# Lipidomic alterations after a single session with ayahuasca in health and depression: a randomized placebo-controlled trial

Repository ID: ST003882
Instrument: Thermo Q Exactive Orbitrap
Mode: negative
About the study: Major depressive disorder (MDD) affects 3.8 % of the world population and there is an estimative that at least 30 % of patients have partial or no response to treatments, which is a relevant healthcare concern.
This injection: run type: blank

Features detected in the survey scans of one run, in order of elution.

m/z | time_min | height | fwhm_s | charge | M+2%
469.3104 | 6.93 | 7.3e4 | 10 | - | -
188.9718 | 6.93 | 7.3e4 | 27 | - | -
283.1555 | 6.93 | 6.5e4 | 5 | - | -
131.0614 | 6.93 | 6.4e4 | 10 | - | -
333.1556 | 6.93 | 6.4e4 | 20 | - | -
597.2560 | 6.93 | 6.2e4 | 5 | - | -
442.8666 | 6.94 | 9.7e4 | 35 | - | -
127.0764 | 6.94 | 8.7e4 | 51 | - | -
215.1653 | 6.94 | 7.4e4 | 16 | - | -
136.8631 | 6.94 | 7.2e4 | 8 | - | -
389.1818 | 6.94 | 6.4e4 | 13 | - | -
517.0036 | 6.95 | 8.2e4 | 7 | - | -
213.1135 | 6.95 | 7.2e4 | 39 | - | -
141.0112 | 6.96 | 2.4e5 | 14 | - | -
465.2798 | 6.96 | 1.0e5 | 5 | - | -
129.0194 | 6.96 | 8.3e4 | 33 | - | -
257.1031 | 6.96 | 7.9e4 | 80 | - | -
522.2389 | 6.97 | 7.4e4 | 19 | - | -
184.0980 | 6.97 | 6.7e4 | 12 | - | -
280.2364 | 6.97 | 6.5e4 | 20 | - | -
146.9601 | 6.99 | 1.3e5 | 13 | - | -
141.0249 | 6.99 | 8.0e4 | 15 | - | -
424.8564 | 6.99 | 7.4e4 | 44 | - | -
381.3376 | 6.99 | 7.4e4 | 11 | - | -
173.0454 | 6.99 | 7.3e4 | 35 | - | -
343.1761 | 7.00 | 8.7e4 | 49 | - | -
311.2955 | 7.00 | 7.6e4 | 10 | - | -
127.9965 | 7.00 | 6.6e4 | 7 | - | -
290.9060 | 7.00 | 6.1e4 | 18 | - | -
236.9531 | 7.01 | 1.0e5 | 103 | - | -
472.9169 | 7.01 | 7.3e4 | 12 | - | -
169.1234 | 7.01 | 7.2e4 | 39 | - | -
233.9786 | 7.02 | 7.8e4 | 80 | - | -
213.0156 | 7.02 | 7.4e4 | 5 | - | -
217.0136 | 7.04 | 2.7e5 | 13 | - | -
301.1295 | 7.04 | 9.2e4 | 10 | - | -
539.3466 | 7.04 | 8.1e4 | 12 | - | -
479.3229 | 7.04 | 6.9e4 | 7 | - | -
216.9174 | 7.05 | 1.3e5 | 80 | - | -
125.9001 | 7.05 | 8.5e4 | 42 | - | -
358.9513 | 7.05 | 8.4e4 | 18 | - | -
113.0244 | 7.05 | 7.4e4 | 7 | - | -
157.9941 | 7.05 | 7.4e4 | 19 | - | -
282.2522 | 7.05 | 6.2e4 | 4 | - | -
140.9716 | 7.06 | 1.2e5 | 21 | - | -
412.9504 | 7.06 | 8.5e4 | 32 | - | -
255.9606 | 7.06 | 7.8e4 | 33 | - | -
301.1657 | 7.06 | 6.7e4 | 18 | - | -
211.9314 | 7.07 | 7.4e4 | 35 | - | -
130.9922 | 7.09 | 1.4e5 | 52 | - | -
146.9708 | 7.09 | 1.1e5 | 84 | - | -
171.0200 | 7.09 | 1.0e5 | 62 | - | -
253.1444 | 7.09 | 8.6e4 | 41 | - | -
403.3066 | 7.09 | 8.4e4 | 7 | - | -
259.1553 | 7.09 | 8.1e4 | 40 | - | -
817.5789 | 7.09 | 7.7e4 | 16 | - | -
209.0043 | 7.09 | 7.7e4 | 18 | - | -
139.0071 | 7.09 | 7.4e4 | 22 | - | -
357.9748 | 7.09 | 7.4e4 | 12 | - | -
465.3351 | 7.10 | 1.1e5 | 8 | - | -
376.8915 | 7.10 | 6.2e4 | 7 | - | -
184.0979 | 7.10 | 6.1e4 | 6 | - | -
261.1344 | 7.10 | 6.1e4 | 6 | - | -
223.0276 | 7.10 | 6.1e4 | 17 | - | -
393.2779 | 7.11 | 2.3e5 | 7 | 1 | 51
175.0975 | 7.12 | 9.9e4 | 44 | - | -
364.9280 | 7.12 | 6.5e4 | 20 | - | -
298.1564 | 7.12 | 6.4e4 | 7 | - | -
141.0112 | 7.13 | 2.4e5 | 10 | - | -
407.2816 | 7.13 | 7.5e4 | 7 | - | -
331.1764 | 7.13 | 7.3e4 | 7 | - | -
116.9286 | 7.13 | 7.2e4 | 11 | - | -
407.2652 | 7.13 | 6.4e4 | 16 | - | -
418.9135 | 7.13 | 6.2e4 | 11 | - | -
146.9601 | 7.15 | 1.3e5 | 15 | - | -
490.8729 | 7.15 | 8.8e4 | 34 | - | -
251.1483 | 7.15 | 8.4e4 | 20 | - | -
161.0455 | 7.15 | 7.6e4 | 16 | - | -
347.8782 | 7.15 | 6.9e4 | 17 | - | -
465.2798 | 7.16 | 1.1e5 | 6 | - | -
330.9470 | 7.16 | 1.1e5 | 16 | - | -
329.1606 | 7.16 | 9.5e4 | 27 | - | -
494.8280 | 7.16 | 6.1e4 | 4 | - | -
141.0114 | 7.17 | 2.4e5 | 17 | - | -
197.9631 | 7.17 | 1.8e5 | 20 | - | -
217.0905 | 7.17 | 1.0e5 | 18 | - | -
617.3235 | 7.17 | 6.7e4 | 9 | - | -
111.0200 | 7.17 | 6.7e4 | 8 | - | -
141.0614 | 7.18 | 1.2e5 | 35 | - | -
300.2626 | 7.18 | 7.5e4 | 34 | - | -
512.8381 | 7.18 | 7.4e4 | 15 | - | -
305.1607 | 7.18 | 6.8e4 | 7 | - | -
224.0232 | 7.20 | 9.1e4 | 38 | - | -
290.9060 | 7.20 | 7.2e4 | 6 | - | -
146.9601 | 7.22 | 1.3e5 | 16 | - | -
371.1703 | 7.22 | 7.2e4 | 5 | - | -
259.1190 | 7.22 | 6.9e4 | 32 | - | -
140.9862 | 7.22 | 6.9e4 | 18 | - | -
243.1601 | 7.22 | 6.6e4 | 11 | - | -
216.9882 | 7.23 | 1.2e5 | 4 | - | -
336.9519 | 7.23 | 8.5e4 | 137 | - | -
282.2522 | 7.23 | 8.3e4 | 9 | - | -
389.1820 | 7.23 | 8.1e4 | 25 | - | -
145.0870 | 7.23 | 7.3e4 | 41 | - | -
287.1500 | 7.23 | 7.3e4 | 13 | - | -
445.2435 | 7.23 | 6.0e4 | 7 | - | -
280.2361 | 7.24 | 6.6e4 | 13 | - | -
448.8468 | 7.24 | 6.3e4 | 8 | - | -
142.0121 | 7.26 | 8.5e4 | 25 | - | -
286.9508 | 7.26 | 7.4e4 | 30 | - | -
139.0230 | 7.26 | 7.3e4 | 6 | - | -
225.1134 | 7.27 | 9.7e4 | 18 | - | -
316.9249 | 7.27 | 6.6e4 | 17 | - | -
157.9941 | 7.28 | 6.4e4 | 7 | - | -
136.0166 | 7.28 | 6.1e4 | 10 | - | -
274.9620 | 7.29 | 7.0e4 | 13 | - | -
147.9701 | 7.29 | 6.7e4 | 7 | - | -
508.8128 | 7.29 | 6.6e4 | 7 | - | -
508.3565 | 7.31 | 7.9e4 | 36 | - | -
182.9886 | 7.31 | 7.2e4 | 10 | - | -
415.2336 | 7.31 | 7.1e4 | 11 | - | -
479.3231 | 7.31 | 6.8e4 | 9 | - | -
167.0713 | 7.32 | 7.1e4 | 12 | - | -
122.0248 | 7.32 | 6.3e4 | 31 | - | -
216.9886 | 7.34 | 1.2e5 | 17 | - | -
146.9601 | 7.34 | 1.1e5 | 20 | - | -
153.0921 | 7.34 | 9.9e4 | 15 | - | -
123.0564 | 7.34 | 7.8e4 | 10 | - | -
290.9058 | 7.34 | 6.5e4 | 5 | - | -
401.2183 | 7.36 | 7.7e4 | 13 | - | -
391.3057 | 7.36 | 7.5e4 | 17 | - | -
572.8045 | 7.36 | 6.7e4 | 21 | - | -
385.9705 | 7.37 | 1.1e5 | 49 | - | -
178.9632 | 7.37 | 9.3e4 | 82 | - | -
356.9768 | 7.37 | 8.8e4 | 18 | - | -
345.1554 | 7.37 | 7.8e4 | 13 | - | -
550.8396 | 7.37 | 7.7e4 | 14 | - | -
378.0587 | 7.37 | 6.8e4 | 7 | - | -
217.0140 | 7.38 | 2.7e5 | 38 | - | -
219.9990 | 7.38 | 6.8e4 | 9 | - | -
131.0614 | 7.42 | 8.6e4 | 7 | - | -
142.9098 | 7.42 | 8.1e4 | 45 | - | -
429.2133 | 7.42 | 7.9e4 | 7 | - | -
512.8384 | 7.43 | 8.8e4 | 7 | - | -
301.1292 | 7.43 | 8.4e4 | 15 | - | -
255.1237 | 7.43 | 8.2e4 | 9 | - | -
343.1761 | 7.43 | 8.0e4 | 16 | - | -
412.9503 | 7.43 | 7.3e4 | 11 | - | -
407.2825 | 7.44 | 8.5e4 | 7 | - | -
245.1029 | 7.44 | 8.2e4 | 12 | - | -
303.1450 | 7.44 | 7.9e4 | 5 | - | -
403.1972 | 7.44 | 7.7e4 | 7 | - | -
361.0122 | 7.44 | 7.6e4 | 18 | - | -
301.1656 | 7.44 | 7.5e4 | 10 | - | -
141.0112 | 7.46 | 2.5e5 | 18 | - | -
132.8679 | 7.46 | 2.5e5 | 248 | - | -
490.2501 | 7.46 | 2.5e5 | 8 | - | -
445.2570 | 7.46 | 1.5e5 | 7 | - | -
104.3320 | 7.46 | 1.1e5 | 7 | - | -
291.0074 | 7.46 | 7.0e4 | 10 | - | -
418.2963 | 7.47 | 1.2e5 | 5 | - | -
417.5475 | 7.47 | 1.2e5 | 8 | - | -
531.2840 | 7.47 | 1.1e5 | 12 | - | -
614.9844 | 7.47 | 1.0e5 | 13 | - | -
225.1494 | 7.47 | 9.3e4 | 24 | - | -
276.9312 | 7.47 | 8.2e4 | 16 | - | -
319.0339 | 7.47 | 8.1e4 | 7 | - | -
172.1060 | 7.47 | 7.9e4 | 28 | - | -
209.0043 | 7.47 | 7.8e4 | 28 | - | -
487.2897 | 7.47 | 7.2e4 | 9 | - | -
231.0872 | 7.47 | 7.0e4 | 5 | - | -
332.8839 | 7.47 | 6.9e4 | 13 | - | -
465.0400 | 7.47 | 6.5e4 | 33 | - | -
591.2796 | 7.48 | 2.6e5 | 6 | 1 | 56
513.3027 | 7.48 | 2.2e5 | 6 | 1 | -
134.8651 | 7.48 | 1.6e5 | 18 | - | -
510.3289 | 7.48 | 1.5e5 | 8 | - | -
159.9755 | 7.48 | 1.0e5 | 7 | - | -
361.1869 | 7.48 | 9.6e4 | 20 | - | -
139.0070 | 7.48 | 9.4e4 | 14 | - | -
154.9440 | 7.48 | 9.1e4 | 6 | - | -
345.1554 | 7.48 | 8.1e4 | 24 | - | -
299.1864 | 7.48 | 6.8e4 | 27 | - | -
226.1452 | 7.48 | 6.1e4 | 6 | - | -
110.0851 | 7.48 | 6.1e4 | 4 | - | -
400.3065 | 7.49 | 9.8e4 | 4 | - | -
543.2294 | 7.49 | 9.5e4 | 16 | - | -
620.2975 | 7.49 | 9.3e4 | 10 | - | -
100.9336 | 7.49 | 8.4e4 | 11 | - | -
183.0330 | 7.49 | 6.3e4 | 9 | - | -
274.9620 | 7.49 | 6.3e4 | 10 | - | -
143.0236 | 7.49 | 6.0e4 | 5 | - | -
187.1340 | 7.51 | 1.1e5 | 22 | - | -
275.0264 | 7.51 | 9.7e4 | 97 | - | -
639.2639 | 7.51 | 8.6e4 | 6 | - | -
202.0293 | 7.52 | 1.8e5 | 10 | - | -
365.8886 | 7.52 | 1.1e5 | 22 | - | -
497.3144 | 7.52 | 8.8e4 | 8 | - | -
165.0193 | 7.52 | 8.3e4 | 9 | - | -
689.5573 | 7.52 | 8.3e4 | 5 | - | -
405.2126 | 7.52 | 7.9e4 | 6 | - | -
413.2198 | 7.53 | 8.7e4 | 13 | - | -
476.9847 | 7.53 | 8.2e4 | 30 | - | -
217.0871 | 7.54 | 1.2e5 | 26 | - | -
141.0243 | 7.54 | 1.1e5 | 47 | - | -
168.0302 | 7.54 | 9.9e4 | 176 | - | -
375.1662 | 7.54 | 9.1e4 | 28 | - | -
227.0924 | 7.54 | 7.4e4 | 7 | - | -
184.0979 | 7.54 | 6.9e4 | 9 | - | -
165.0408 | 7.55 | 8.9e4 | 51 | - | -
394.9808 | 7.55 | 8.5e4 | 12 | - | -
316.9247 | 7.55 | 6.7e4 | 12 | - | -
251.1482 | 7.55 | 6.1e4 | 11 | - | -
190.8945 | 7.57 | 1.1e5 | 24 | - | -
146.9720 | 7.58 | 1.4e5 | 24 | - | -
127.0765 | 7.58 | 9.2e4 | 5 | - | -
257.2397 | 7.58 | 9.0e4 | 9 | - | -
182.9887 | 7.58 | 6.8e4 | 9 | - | -
146.9183 | 7.58 | 6.3e4 | 7 | - | -
141.0226 | 7.59 | 2.7e5 | 98 | - | -
330.9470 | 7.59 | 1.1e5 | 20 | - | -
175.0976 | 7.59 | 8.8e4 | 27 | - | -
512.8384 | 7.59 | 7.2e4 | 6 | - | -
197.9631 | 7.60 | 1.2e5 | 23 | - | -
301.0106 | 7.60 | 8.5e4 | 9 | - | -
230.0281 | 7.60 | 6.7e4 | 16 | - | -
347.1709 | 7.60 | 6.4e4 | 8 | - | -
146.9598 | 7.61 | 1.1e5 | 5 | - | -
285.2073 | 7.61 | 7.6e4 | 11 | - | -
410.1624 | 7.61 | 7.4e4 | 6 | - | -
183.0047 | 7.61 | 7.1e4 | 12 | - | -
327.2539 | 7.61 | 6.8e4 | 7 | - | -
167.0713 | 7.61 | 6.5e4 | 14 | - | -
415.2340 | 7.61 | 6.5e4 | 6 | - | -
539.3454 | 7.63 | 1.0e5 | 5 | - | -
257.1031 | 7.63 | 9.8e4 | 36 | - | -
445.2596 | 7.63 | 7.9e4 | 7 | - | -
319.0338 | 7.63 | 7.0e4 | 7 | - | -
204.0265 | 7.63 | 6.9e4 | 4 | - | -
139.0766 | 7.63 | 6.4e4 | 10 | - | -
614.9842 | 7.63 | 6.3e4 | 7 | - | -
142.0121 | 7.64 | 9.4e4 | 13 | - | -
356.9767 | 7.64 | 7.7e4 | 16 | - | -
194.9400 | 7.64 | 6.6e4 | 15 | - | -
169.1234 | 7.65 | 7.2e4 | 27 | - | -
408.8695 | 7.65 | 6.2e4 | 6 | - | -
111.0200 | 7.66 | 7.2e4 | 13 | - | -
140.9733 | 7.68 | 9.5e4 | 24 | - | -
216.9194 | 7.68 | 8.1e4 | 14 | - | -
178.9631 | 7.68 | 7.8e4 | 13 | - | -
163.0401 | 7.69 | 1.1e5 | 61 | - | -
185.0277 | 7.69 | 6.1e4 | 4 | - | -
146.9707 | 7.70 | 9.7e4 | 18 | - | -
217.0885 | 7.70 | 7.5e4 | 26 | - | -
593.2772 | 7.70 | 6.5e4 | 6 | - | -
227.0926 | 7.71 | 7.2e4 | 16 | - | -
396.1462 | 7.71 | 6.6e4 | 14 | - | -
393.9046 | 7.73 | 1.1e5 | 17 | - | -
163.0764 | 7.73 | 7.0e4 | 9 | - | -
442.8664 | 7.74 | 9.1e4 | 27 | - | -
406.9361 | 7.74 | 6.6e4 | 11 | - | -
154.9440 | 7.74 | 6.5e4 | 7 | - | -
412.8738 | 7.74 | 6.3e4 | 13 | - | -
470.2604 | 7.75 | 9.9e4 | 28 | - | -
224.0234 | 7.75 | 8.9e4 | 13 | - | -
233.9785 | 7.75 | 8.6e4 | 11 | - | -
433.2083 | 7.75 | 6.8e4 | 10 | - | -
251.1481 | 7.75 | 6.6e4 | 8 | - | -
214.1895 | 7.75 | 6.4e4 | 4 | - | -
202.0293 | 7.76 | 1.6e5 | 6 | - | -
332.8837 | 7.76 | 9.3e4 | 16 | - | -
410.1627 | 7.76 | 8.8e4 | 11 | - | -
494.8276 | 7.76 | 7.4e4 | 16 | - | -
314.8734 | 7.76 | 6.9e4 | 8 | - | -
465.0433 | 7.76 | 6.9e4 | 8 | - | -
188.0353 | 7.78 | 1.2e5 | 33 | - | -
371.1707 | 7.78 | 1.1e5 | 14 | - | -
625.2372 | 7.78 | 8.4e4 | 21 | - | -
497.3156 | 7.78 | 7.8e4 | 5 | - | -
599.2157 | 7.78 | 7.0e4 | 12 | - | -
403.2334 | 7.78 | 6.3e4 | 7 | - | -
424.8565 | 7.79 | 9.0e4 | 19 | - | -
408.8693 | 7.79 | 6.7e4 | 11 | - | -
435.8607 | 7.80 | 9.8e4 | 23 | - | -
182.9886 | 7.80 | 9.2e4 | 9 | - | -
436.8586 | 7.80 | 7.1e4 | 15 | - | -
534.8209 | 7.80 | 6.9e4 | 9 | - | -
556.8571 | 7.80 | 6.4e4 | 12 | - | -
165.0408 | 7.80 | 6.4e4 | 6 | - | -
372.8654 | 7.81 | 8.5e4 | 21 | - | -
389.1817 | 7.81 | 8.3e4 | 10 | - | -
641.3877 | 7.82 | 1.3e5 | 6 | 1 | -
213.0768 | 7.82 | 7.5e4 | 6 | - | -
161.0455 | 7.82 | 7.1e4 | 5 | - | -
459.2602 | 7.82 | 7.0e4 | 4 | - | -
299.1864 | 7.84 | 7.2e4 | 13 | - | -
512.8380 | 7.84 | 6.6e4 | 11 | - | -
347.1712 | 7.85 | 9.9e4 | 10 | - | -
364.9282 | 7.85 | 8.3e4 | 26 | - | -
255.9607 | 7.85 | 8.0e4 | 21 | - | -
209.0042 | 7.85 | 7.2e4 | 7 | - | -
313.2387 | 7.85 | 6.6e4 | 11 | - | -
316.9249 | 7.86 | 8.9e4 | 12 | - | -
334.9929 | 7.86 | 7.8e4 | 12 | - | -
213.1134 | 7.86 | 7.3e4 | 14 | - | -
243.1964 | 7.86 | 7.0e4 | 13 | - | -
131.0614 | 7.86 | 6.9e4 | 16 | - | -
141.0626 | 7.87 | 1.0e5 | 8 | - | -
259.1552 | 7.87 | 8.2e4 | 22 | - | -
149.0094 | 7.87 | 8.1e4 | 22 | - | -
123.0564 | 7.87 | 7.5e4 | 24 | - | -
229.0449 | 7.87 | 7.2e4 | 4 | - | -
183.0046 | 7.87 | 6.7e4 | 10 | - | -
572.8048 | 7.89 | 1.1e5 | 34 | - | -
149.0607 | 7.89 | 8.7e4 | 28 | - | -
495.3367 | 7.89 | 7.9e4 | 4 | - | -
660.5535 | 7.89 | 7.2e4 | 6 | - | -
549.2593 | 7.90 | 1.1e5 | 18 | - | -
434.9323 | 7.90 | 8.5e4 | 25 | - | -
165.0408 | 7.90 | 7.1e4 | 6 | - | -
375.1660 | 7.91 | 1.0e5 | 16 | - | -
287.1141 | 7.91 | 7.6e4 | 5 | - | -
661.5497 | 7.91 | 7.4e4 | 7 | - | -
361.1868 | 7.91 | 7.2e4 | 17 | - | -
169.0170 | 7.92 | 1.2e5 | 11 | - | -
561.2869 | 7.92 | 8.4e4 | 7 | - | -
213.0155 | 7.92 | 7.7e4 | 16 | - | -
484.2645 | 7.94 | 9.1e4 | 4 | - | -
490.8726 | 7.94 | 8.9e4 | 14 | - | -
598.2198 | 7.94 | 7.7e4 | 9 | - | -
318.9952 | 7.95 | 1.4e5 | 14 | - | -
597.2562 | 7.95 | 1.0e5 | 7 | - | -
300.2628 | 7.96 | 1.2e5 | 39 | - | -
213.0770 | 7.96 | 9.7e4 | 3 | - | -
341.1962 | 7.96 | 8.4e4 | 21 | - | -
125.0431 | 7.96 | 8.2e4 | 19 | - | -
175.0974 | 7.96 | 6.9e4 | 6 | - | -
116.9286 | 7.97 | 1.1e5 | 6 | - | -
569.2232 | 7.98 | 1.3e5 | 13 | - | -
185.0278 | 7.98 | 9.5e4 | 15 | - | -
403.2332 | 7.98 | 9.2e4 | 7 | - | -
445.2432 | 7.98 | 8.9e4 | 24 | - | -
403.1968 | 7.98 | 8.8e4 | 22 | - | -
494.8275 | 7.98 | 8.1e4 | 6 | - | -
140.9129 | 7.98 | 7.9e4 | 5 | - | -
229.0448 | 7.98 | 7.1e4 | 6 | - | -
383.2806 | 7.98 | 6.4e4 | 7 | - | -
196.9943 | 8.00 | 2.0e5 | 14 | - | -
227.1291 | 8.00 | 1.2e5 | 10 | - | -
155.1077 | 8.00 | 1.0e5 | 15 | - | -
117.0558 | 8.00 | 1.0e5 | 21 | - | -
215.1653 | 8.00 | 9.1e4 | 14 | - | -
415.1977 | 8.00 | 8.8e4 | 15 | - | -
223.0277 | 8.00 | 8.1e4 | 11 | - | -
405.2133 | 8.00 | 7.0e4 | 4 | - | -
139.0765 | 8.00 | 6.7e4 | 7 | - | -
141.0112 | 8.01 | 2.6e5 | 38 | - | -
171.0663 | 8.01 | 1.1e5 | 46 | - | -
375.2028 | 8.01 | 1.1e5 | 16 | - | -
257.1032 | 8.01 | 1.1e5 | 24 | - | -
187.1340 | 8.02 | 8.7e4 | 7 | - | -
239.2020 | 8.02 | 6.3e4 | 7 | - | -
141.0624 | 8.03 | 1.2e5 | 7 | - | -
359.2077 | 8.03 | 1.1e5 | 8 | - | -
149.0094 | 8.03 | 1.0e5 | 4 | - | -
142.0121 | 8.03 | 9.0e4 | 11 | - | -
624.2357 | 8.05 | 1.9e5 | 37 | - | -
417.3399 | 8.05 | 1.6e5 | 10 | - | -
225.1132 | 8.05 | 1.2e5 | 15 | - | -
285.2073 | 8.05 | 8.7e4 | 18 | - | -
255.1239 | 8.05 | 8.7e4 | 35 | - | -
690.3379 | 8.05 | 8.3e4 | 6 | - | -
465.0381 | 8.06 | 2.1e5 | 13 | - | -
173.0455 | 8.06 | 1.1e5 | 18 | - | -
259.1555 | 8.06 | 1.0e5 | 5 | - | -
336.9519 | 8.06 | 9.8e4 | 5 | - | -
209.0043 | 8.06 | 9.7e4 | 12 | - | -
197.1182 | 8.06 | 9.4e4 | 8 | - | -
597.2544 | 8.06 | 8.7e4 | 7 | - | -
159.9755 | 8.06 | 7.2e4 | 8 | - | -
184.0978 | 8.06 | 6.9e4 | 7 | - | -
229.1445 | 8.07 | 1.4e5 | 11 | - | -
118.0411 | 8.07 | 1.2e5 | 9 | - | -
227.0925 | 8.07 | 1.2e5 | 8 | - | -
538.9990 | 8.07 | 1.1e5 | 7 | - | -
449.0987 | 8.07 | 1.0e5 | 16 | - | -
352.9488 | 8.07 | 9.0e4 | 33 | - | -
284.0299 | 8.07 | 8.9e4 | 4 | - | -
487.2097 | 8.07 | 8.7e4 | 6 | - | -
269.1761 | 8.07 | 8.1e4 | 8 | - | -
457.2447 | 8.07 | 7.7e4 | 4 | - | -
351.2206 | 8.08 | 2.0e5 | 48 | - | -
660.5536 | 8.08 | 1.9e5 | 27 | - | -
131.0614 | 8.08 | 9.1e4 | 4 | - | -
169.0170 | 8.08 | 8.3e4 | 8 | - | -
259.1187 | 8.10 | 1.5e5 | 7 | - | -
465.3611 | 8.10 | 1.5e5 | 4 | - | -
301.0776 | 8.10 | 9.4e4 | 32 | - | -
465.5696 | 8.11 | 2.1e5 | 9 | - | -
465.0325 | 8.11 | 1.7e5 | 6 | - | -
